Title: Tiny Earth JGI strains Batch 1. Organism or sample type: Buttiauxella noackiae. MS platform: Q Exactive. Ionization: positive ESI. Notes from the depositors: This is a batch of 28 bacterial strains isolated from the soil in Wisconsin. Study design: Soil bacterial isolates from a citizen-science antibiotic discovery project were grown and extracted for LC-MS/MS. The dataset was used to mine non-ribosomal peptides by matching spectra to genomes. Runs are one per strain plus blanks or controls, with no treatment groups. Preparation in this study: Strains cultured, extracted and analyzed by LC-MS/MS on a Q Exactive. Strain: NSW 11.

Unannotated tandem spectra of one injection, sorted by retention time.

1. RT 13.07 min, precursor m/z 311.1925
# m/z	relative abundance
57.0719	0.263
70.0673	0.477
72.0830	0.300
86.0988	0.210
95.0880	0.070
116.0734	0.133
209.1217	0.114
227.1077	0.076
229.1594	0.166
230.1184	0.115
233.1221	0.119
235.1742	0.159
237.1171	0.094
244.1342	0.095
245.1183	1.000
246.1219	0.106
277.1854	0.124
291.1649	0.133

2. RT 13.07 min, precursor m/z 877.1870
# m/z	relative abundance
70.0672	1.000
72.0828	0.100
84.0466	0.079
86.0986	0.171
101.0733	0.062
115.0892	0.053
120.0834	0.145
126.0576	0.054
169.1370	0.065
197.1324	0.060
199.1117	0.070
217.1378	0.066
226.1230	0.107
227.1071	0.100
245.1180	0.271
245.1325	0.056
340.1678	0.060
344.1879	0.117

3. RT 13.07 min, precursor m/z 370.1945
# m/z	relative abundance
57.0720	0.195
70.0674	1.000
72.0831	0.474
83.0516	0.068
86.0989	0.354
98.9780	0.070
116.0735	0.175
118.0892	0.068
120.0838	0.113
215.1437	0.058
227.1077	0.099
229.1597	0.141
230.1186	0.109
244.1344	0.097
245.1185	0.951
246.1223	0.094
291.1649	0.087
344.1880	0.351

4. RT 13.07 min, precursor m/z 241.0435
# m/z	relative abundance
57.0718	0.184
70.0673	0.155
72.0829	0.115
81.0721	0.055
86.0987	0.075
95.0880	0.070
107.0881	0.056
109.1038	0.054
116.0733	0.059
177.0584	0.110
178.0666	0.060
223.0682	0.187
225.0475	1.000
226.0472	0.151
227.0269	0.146
227.0445	0.091
233.1218	0.202
237.0839	0.133

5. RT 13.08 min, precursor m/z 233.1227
# m/z	relative abundance
57.0718	0.185
70.0672	0.133
72.0829	0.095
81.0721	0.061
86.0987	0.062
95.0515	0.204
95.0879	0.075
107.0880	0.058
109.1037	0.065
167.0737	0.136
177.0583	0.120
178.0665	0.063
223.0680	0.200
225.0473	1.000
226.0471	0.147
227.0267	0.139
227.0442	0.088
233.1216	0.252

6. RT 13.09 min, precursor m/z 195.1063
# m/z	relative abundance
57.0719	0.177
70.0673	0.086
81.0722	0.070
95.0516	1.000
95.0880	0.088
96.0550	0.068
98.9779	0.235
107.0882	0.064
109.1038	0.074
116.9887	0.074
121.0312	0.095
123.0833	0.133
135.1198	0.069
149.0630	0.234
167.0739	0.869
168.0772	0.088
177.0585	0.110
195.1058	0.059

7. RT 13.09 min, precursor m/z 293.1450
# m/z	relative abundance
57.0719	0.476
70.0673	0.884
72.0830	0.718
86.0988	0.387
95.0880	0.175
116.0734	0.233
177.0585	0.185
200.1437	0.163
209.1217	0.188
225.0477	0.230
227.1075	0.176
229.1593	0.328
230.1183	0.228
233.1221	0.491
244.1342	0.186
245.1182	1.000
265.1852	0.187
281.1803	0.359

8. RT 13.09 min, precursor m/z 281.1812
# m/z	relative abundance
57.0719	0.456
70.0673	0.762
72.0830	0.581
81.0722	0.158
86.0988	0.342
95.0881	0.189
98.9779	0.154
116.0734	0.231
177.0585	0.199
225.0477	0.245
229.1594	0.275
230.1184	0.189
233.1221	0.590
237.0843	0.165
244.1343	0.167
245.1183	1.000
265.1853	0.154
281.1804	0.349

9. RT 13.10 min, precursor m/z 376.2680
# m/z	relative abundance
57.0719	0.135
70.0673	0.985
72.0830	0.540
86.0988	0.374
116.0734	0.160
118.0891	0.097
120.0836	0.130
200.1438	0.120
215.1436	0.101
227.1076	0.236
229.1595	0.240
230.1184	0.176
244.1343	0.182
245.1184	0.996
246.1221	0.109
344.1885	1.000
345.1920	0.165
376.2669	0.196

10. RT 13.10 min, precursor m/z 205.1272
# m/z	relative abundance
57.0718	0.115
70.0672	0.087
72.0829	0.069
81.0721	0.065
95.0515	0.867
95.0878	0.081
96.0548	0.052
98.9777	0.098
107.0880	0.059
109.1037	0.074
121.0310	0.058
123.0831	0.128
149.0627	0.239
167.0736	1.000
168.0770	0.085
177.0581	0.130
178.0665	0.057
195.1055	0.072

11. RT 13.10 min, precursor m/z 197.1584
# m/z	relative abundance
57.0718	0.076
70.0672	0.053
81.0721	0.047
95.0515	1.000
95.0878	0.056
96.0548	0.076
98.9777	0.138
109.1037	0.048
121.0310	0.089
123.0831	0.093
149.0627	0.167
167.0736	0.590
168.0770	0.060
177.0581	0.047

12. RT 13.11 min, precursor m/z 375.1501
# m/z	relative abundance
57.0719	0.130
70.0674	1.000
72.0831	0.576
86.0989	0.374
98.9780	0.113
116.0735	0.161
118.0892	0.098
120.0837	0.120
200.1439	0.115
215.1438	0.084
227.1077	0.188
229.1597	0.201
230.1186	0.141
244.1345	0.140
245.1186	0.693
255.1047	0.072
344.1885	0.722
345.1920	0.117

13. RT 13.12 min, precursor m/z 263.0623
# m/z	relative abundance
57.0719	0.333
70.0673	0.485
72.0830	0.412
86.0988	0.240
95.0880	0.182
116.0734	0.165
177.0585	0.591
178.0667	0.366
191.0744	0.166
223.0683	0.159
225.0477	0.840
226.0473	0.215
227.0268	0.161
229.1593	0.189
233.1220	1.000
234.1254	0.154
237.0842	0.206
245.1182	0.414

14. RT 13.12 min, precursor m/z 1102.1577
# m/z	relative abundance
86.0988	0.478
98.0626	0.200
120.0836	0.517
126.0579	0.232
183.1532	0.305
195.1171	0.204
199.1120	0.458
217.1382	0.359
226.1234	0.304
227.1075	0.682
229.1231	0.289
245.1184	0.329
245.1335	0.343
340.1685	0.215
342.1883	0.282
344.1886	1.000
583.3356	0.376
926.5161	0.323

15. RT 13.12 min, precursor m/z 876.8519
# m/z	relative abundance
70.0672	1.000
72.0829	0.117
84.0467	0.077
86.0987	0.181
101.0734	0.062
120.0835	0.146
126.0577	0.055
169.1371	0.061
183.1531	0.057
197.1326	0.061
199.1119	0.109
217.1380	0.070
226.1232	0.105
227.1073	0.161
229.1229	0.056
245.1182	0.132
245.1331	0.063
344.1881	0.212

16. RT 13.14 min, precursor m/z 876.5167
# m/z	relative abundance
70.0672	1.000
72.0828	0.117
84.0466	0.073
86.0987	0.183
101.0734	0.062
120.0835	0.149
169.1370	0.059
183.1530	0.056
197.1325	0.064
199.1118	0.122
217.1379	0.071
226.1231	0.104
227.1072	0.183
229.1228	0.063
245.1181	0.107
245.1331	0.062
340.1679	0.055
344.1880	0.248

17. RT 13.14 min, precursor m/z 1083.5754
# m/z	relative abundance
84.0467	0.191
86.0987	0.487
98.0625	0.202
120.0835	0.528
126.0578	0.236
183.1531	0.286
195.1169	0.199
199.1119	0.496
217.1380	0.338
226.1232	0.281
227.1073	0.708
229.1230	0.309
245.1184	0.235
245.1334	0.323
342.1880	0.245
344.1884	1.000
583.3352	0.317
926.5150	0.276

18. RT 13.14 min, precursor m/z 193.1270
# m/z	relative abundance
95.0515	1.000
96.0549	0.067
98.9777	0.073
121.0311	0.099
123.0832	0.069
149.0628	0.173
167.0736	0.621
168.0770	0.058

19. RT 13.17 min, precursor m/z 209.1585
# m/z	relative abundance
70.0672	0.041
95.0515	1.000
96.0548	0.069
98.9777	0.044
121.0311	0.076
123.0831	0.108
149.0628	0.240
167.0736	0.939
168.0770	0.096
195.1055	0.065

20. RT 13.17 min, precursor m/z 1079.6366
# m/z	relative abundance
84.0466	0.189
86.0986	0.443
98.0624	0.200
120.0834	0.522
126.0576	0.222
183.1529	0.237
195.1168	0.194
197.1324	0.192
199.1117	0.502
217.1378	0.318
226.1230	0.234
227.1070	0.731
229.1227	0.312
245.1331	0.320
342.1877	0.233
344.1879	1.000
583.3345	0.265
926.5137	0.270

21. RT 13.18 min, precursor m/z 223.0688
# m/z	relative abundance
70.0672	0.052
72.0829	0.049
95.0515	1.000
96.0548	0.076
121.0310	0.089
123.0830	0.085
149.0627	0.184
167.0735	0.608
168.0769	0.073

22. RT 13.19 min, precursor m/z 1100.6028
# m/z	relative abundance
86.0986	0.398
98.0623	0.193
120.0833	0.500
126.0576	0.218
183.1528	0.212
195.1167	0.195
199.1116	0.515
217.1377	0.315
226.1229	0.208
227.1069	0.739
229.1226	0.328
245.1330	0.316
342.1875	0.234
344.1878	1.000
345.1911	0.171
583.3342	0.259
926.5131	0.320
927.5163	0.173

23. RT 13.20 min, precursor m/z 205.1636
# m/z	relative abundance
95.0515	1.000
96.0548	0.061
121.0311	0.070
123.0832	0.073
149.0628	0.207
167.0736	0.879
168.0770	0.075
195.1055	0.060

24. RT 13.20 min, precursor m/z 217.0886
# m/z	relative abundance
72.0829	0.049
95.0515	1.000
96.0548	0.072
121.0310	0.093
123.0831	0.095
149.0627	0.218
167.0735	0.751
168.0769	0.087
195.1054	0.050

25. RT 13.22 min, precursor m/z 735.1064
# m/z	relative abundance
70.0672	1.000
71.0705	0.043
72.0828	0.307
84.0466	0.085
86.0986	0.239
98.0624	0.059
101.0733	0.062
120.0834	0.135
169.1369	0.045
197.1324	0.047
199.1117	0.119
200.1433	0.080
217.1377	0.047
226.1229	0.048
227.1069	0.195
229.1227	0.057
344.1874	0.302
345.1906	0.045

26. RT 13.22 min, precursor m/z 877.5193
# m/z	relative abundance
70.0671	1.000
72.0827	0.116
84.0465	0.082
86.0985	0.176
98.0623	0.058
101.0732	0.062
120.0833	0.159
126.0575	0.057
169.1368	0.059
197.1322	0.060
199.1115	0.151
217.1376	0.063
226.1227	0.089
227.1068	0.223
229.1224	0.082
245.1328	0.053
344.1873	0.289
583.3322	0.053

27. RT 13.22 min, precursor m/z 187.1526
# m/z	relative abundance
77.0408	0.063
95.0515	1.000
96.0549	0.069
98.9778	0.042
121.0311	0.113
149.0628	0.121
167.0737	0.424
168.0770	0.043

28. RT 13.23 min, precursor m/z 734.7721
# m/z	relative abundance
70.0672	1.000
71.0705	0.044
72.0828	0.299
84.0466	0.083
86.0987	0.234
98.0624	0.058
101.0734	0.064
120.0834	0.126
169.1370	0.042
199.1118	0.103
200.1434	0.068
217.1378	0.040
226.1230	0.047
227.1070	0.175
229.1227	0.051
344.1874	0.272
345.1905	0.042

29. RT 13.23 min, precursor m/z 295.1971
# m/z	relative abundance
57.0718	0.313
70.0673	0.628
72.0829	1.000
73.0305	0.225
85.0307	0.192
86.0987	0.304
98.9778	0.298
116.0733	0.150
118.0889	0.268
149.0628	0.261
181.1260	0.236
200.1435	0.503
221.1217	0.185
227.1072	0.389
228.1388	0.409
229.1591	0.178
245.1181	0.165
293.0751	0.118

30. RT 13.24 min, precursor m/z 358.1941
# m/z	relative abundance
70.0673	0.412
72.0830	0.465
73.0306	0.087
86.0988	0.174
98.9779	0.117
116.0734	0.061
118.0890	0.093
149.0630	0.080
181.1262	0.063
199.1120	0.050
200.1437	0.198
227.1074	0.214
228.1390	0.126
229.1594	0.079
230.1182	0.054
245.1183	0.084
344.1882	1.000
345.1917	0.158
